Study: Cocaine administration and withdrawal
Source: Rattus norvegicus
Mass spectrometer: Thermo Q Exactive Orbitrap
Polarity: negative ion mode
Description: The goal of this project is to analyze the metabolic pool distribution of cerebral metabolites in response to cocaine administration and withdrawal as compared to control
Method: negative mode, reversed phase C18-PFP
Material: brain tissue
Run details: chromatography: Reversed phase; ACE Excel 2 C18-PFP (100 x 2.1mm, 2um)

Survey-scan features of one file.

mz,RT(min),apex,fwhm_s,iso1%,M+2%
617.1,2.12,1.1e4,2,-,-
897.0,2.12,6.0e3,3,-,-
682.2,2.13,1.1e4,3,-,-
719.8,2.13,7.4e3,4,-,-
392.0,2.13,2.2e4,2,28,-
734.8,2.13,1.6e4,3,-,-
744.0,2.13,1.5e4,2,-,-
587.2,2.13,1.4e4,3,-,-
598.1,2.13,1.3e4,2,-,-
772.7,2.13,1.3e4,4,43,-
737.2,2.13,1.1e4,1,-,-
588.2,2.13,1.0e4,5,-,-
671.9,2.13,9.1e3,3,-,-
811.0,2.13,9.0e3,3,-,-
378.2,2.13,8.2e3,3,-,-
615.1,2.13,7.9e3,3,-,-
751.3,2.13,7.2e3,4,-,-
558.2,2.13,7.1e3,2,-,-
614.5,2.13,6.6e3,3,-,-
934.0,2.13,5.8e3,3,67,-
796.0,2.14,3.4e4,2,61,-
726.9,2.14,3.3e4,2,61,26
524.1,2.14,1.4e4,2,-,-
795.0,2.14,1.3e4,2,-,-
922.1,2.14,1.3e4,2,35,-
454.1,2.14,1.2e4,3,-,-
773.0,2.14,1.2e4,2,47,-
954.0,2.14,1.0e4,3,-,-
315.1,2.14,9.8e3,2,-,-
811.9,2.14,8.8e3,3,-,-
153.1,2.14,8.4e3,2,-,-
736.1,2.14,7.4e3,2,-,-
663.3,2.14,6.3e3,4,-,-
490.2,2.14,5.7e3,4,-,-
693.1,2.14,5.5e3,2,-,-
983.2,2.14,5.5e3,2,60,-
415.5,2.15,3.4e4,2,-,-
859.3,2.15,2.9e4,2,-,-
721.4,2.15,2.7e4,2,-,-
761.0,2.15,9.2e3,2,-,-
306.2,2.15,8.8e3,4,-,-
455.2,2.15,8.6e3,3,-,-
556.2,2.15,8.2e3,2,-,-
792.0,2.15,8.0e3,2,61,-
304.0,2.15,6.1e3,2,-,-
731.3,2.15,3.6e4,3,37,28
275.1,2.15,2.2e4,2,22,14
858.3,2.15,1.9e4,3,-,-
438.2,2.15,1.3e4,2,-,-
474.3,2.15,1.2e4,2,-,-
665.4,2.15,9.9e3,3,-,-
762.0,2.15,9.7e3,2,39,-
335.2,2.15,9.6e3,2,-,-
746.2,2.15,9.5e3,3,-,-
529.3,2.15,9.5e3,2,42,-
658.1,2.15,9.2e3,2,-,-
696.4,2.15,7.9e3,2,-,-
664.3,2.15,7.9e3,2,-,-
213.2,2.15,7.5e3,4,-,-
254.1,2.15,7.1e3,3,-,-
456.2,2.15,6.4e3,2,-,-
759.4,2.15,5.9e3,2,-,-
399.3,2.15,5.8e3,4,-,-
299.2,2.15,5.5e3,6,-,-
352.2,2.15,5.5e3,2,-,-
569.0,2.16,3.3e4,2,-,-
638.3,2.16,3.2e4,2,59,-
643.4,2.16,2.1e4,2,60,-
849.1,2.16,1.7e4,2,-,-
473.2,2.16,1.7e4,3,-,-
583.1,2.16,1.4e4,3,-,-
854.2,2.16,1.3e4,2,48,-
316.2,2.16,1.2e4,3,33,-
864.3,2.16,9.3e3,4,55,-
599.0,2.16,9.2e3,4,50,-
608.2,2.16,8.8e3,2,-,-
231.1,2.16,8.8e3,3,-,-
314.2,2.16,7.5e3,3,-,-
868.0,2.16,7.5e3,4,-,-
472.5,2.16,7.0e3,4,-,-
869.1,2.16,6.7e3,4,87,-
865.8,2.16,6.4e3,4,84,-
620.9,2.16,5.9e3,2,-,-
597.2,2.16,5.7e3,3,-,-
569.9,2.17,2.8e4,2,33,-
548.3,2.17,2.7e4,2,-,-
434.2,2.17,2.3e4,2,47,-
844.1,2.17,2.1e4,2,-,-
637.3,2.17,1.7e4,2,-,-
857.1,2.17,1.5e4,2,-,-
610.4,2.17,9.8e3,2,-,-
615.6,2.17,9.6e3,2,-,-
849.8,2.17,7.9e3,3,-,-
999.7,2.17,7.2e3,3,-,-
325.3,2.17,6.5e3,3,-,-
495.4,2.17,5.9e3,4,45,-
485.2,2.17,5.8e3,3,-,-
833.7,2.17,5.6e3,4,-,-
340.1,2.17,3.7e4,2,25,15
635.3,2.17,3.4e4,2,38,-
705.9,2.17,2.6e4,2,51,18
827.5,2.17,2.1e4,2,-,-
383.9,2.17,1.7e4,2,-,-
884.5,2.17,1.4e4,3,-,-
349.2,2.17,1.1e4,3,-,-
973.3,2.17,1.0e4,4,-,-
467.2,2.17,7.8e3,2,-,-
680.3,2.17,7.8e3,3,-,-
866.2,2.17,7.7e3,2,-,-
705.3,2.17,7.4e3,3,-,-
681.2,2.17,6.9e3,3,-,-
374.2,2.17,6.9e3,2,-,-
116.1,2.17,6.7e3,2,-,-
376.2,2.17,6.0e3,2,-,-
851.4,2.17,6.0e3,4,59,-
767.5,2.17,5.7e3,5,-,-
816.9,2.17,5.6e3,7,62,-
489.1,2.17,5.4e3,4,-,-
551.3,2.18,3.2e4,2,50,16
350.3,2.18,1.7e4,2,-,-
301.1,2.18,1.6e4,3,-,-
339.3,2.18,1.3e4,2,-,-
562.2,2.18,1.3e4,3,-,-
860.3,2.18,1.2e4,2,55,-
641.8,2.18,1.1e4,2,-,-
654.5,2.18,1.1e4,5,-,-
161.1,2.18,1.0e4,2,-,-
302.2,2.18,9.9e3,4,-,-
838.0,2.18,9.1e3,1,-,-
646.3,2.18,8.7e3,2,-,-
324.2,2.18,8.6e3,2,-,-
192.1,2.18,8.5e3,1,-,-
328.2,2.18,8.4e3,4,-,-
653.2,2.18,7.7e3,3,-,-
475.2,2.18,7.6e3,4,33,-
631.9,2.18,7.3e3,2,-,-
97.0,2.18,7.2e3,4,-,-
863.2,2.18,7.1e3,3,-,-
769.3,2.18,7.0e3,5,-,-
783.6,2.18,6.8e3,4,-,-
671.3,2.18,6.8e3,2,-,-
528.2,2.18,6.7e3,3,-,-
471.0,2.18,6.1e3,3,-,-
612.3,2.18,6.0e3,5,-,-
303.2,2.18,6.0e3,4,-,-
980.2,2.18,5.9e3,5,48,-
771.0,2.18,5.9e3,2,-,-
591.2,2.18,5.9e3,3,-,-
821.2,2.18,5.9e3,4,-,-
675.3,2.18,5.8e3,3,-,-
692.1,2.18,5.5e3,6,-,-
323.2,2.18,5.4e3,3,-,-
887.2,2.18,5.4e3,3,-,-
518.2,2.19,2.5e4,2,-,-
445.1,2.19,2.4e4,2,21,17
724.1,2.19,1.5e4,2,49,-
505.2,2.19,1.1e4,2,41,-
330.2,2.19,1.0e4,5,29,-
582.1,2.19,1.0e4,3,-,-
843.2,2.19,9.2e3,2,-,-
875.3,2.19,9.2e3,3,83,-
281.3,2.19,8.2e3,3,-,-
659.2,2.19,7.3e3,4,-,-
601.0,2.19,7.2e3,1,-,-
973.8,2.19,6.5e3,1,-,-
502.1,2.19,6.3e3,3,-,-
516.4,2.19,5.7e3,2,-,-
279.2,2.19,5.6e3,5,-,-
760.2,2.19,5.5e3,2,-,-
772.0,2.19,5.4e3,3,-,-
258.1,2.19,3.7e4,2,17,-
260.2,2.19,1.8e4,2,30,-
459.2,2.19,6.8e3,3,-,-
904.4,2.19,6.3e3,4,79,-
135.0,2.19,5.8e3,2,-,-
926.4,2.20,1.3e4,3,62,-
420.1,2.20,1.2e4,2,34,16
265.1,2.20,9.2e3,3,-,-
288.1,2.21,1.0e4,3,-,-
297.1,2.22,2.4e4,2,17,-
654.0,2.22,2.2e4,4,53,20
712.9,2.22,2.7e4,2,47,-
735.2,2.22,9.9e3,2,-,-
378.1,2.22,9.3e3,2,17,-
227.2,2.22,7.8e3,3,-,-
795.1,2.22,6.9e3,2,-,-
584.0,2.22,6.4e3,2,-,-
363.2,2.22,6.4e3,3,-,-
773.0,2.22,5.9e3,3,76,-
458.1,2.23,1.5e4,5,-,-
461.2,2.23,1.0e4,3,48,-
719.2,2.23,6.8e3,5,-,-
414.2,2.24,2.1e4,2,-,-
717.0,2.24,8.8e3,2,-,-
460.2,2.24,5.7e3,5,-,-
358.1,2.25,2.4e4,3,32,-
607.5,2.25,1.2e4,2,-,-
380.2,2.25,8.6e3,2,29,-
606.2,2.25,6.2e3,2,-,-
608.0,2.26,2.5e4,3,34,14
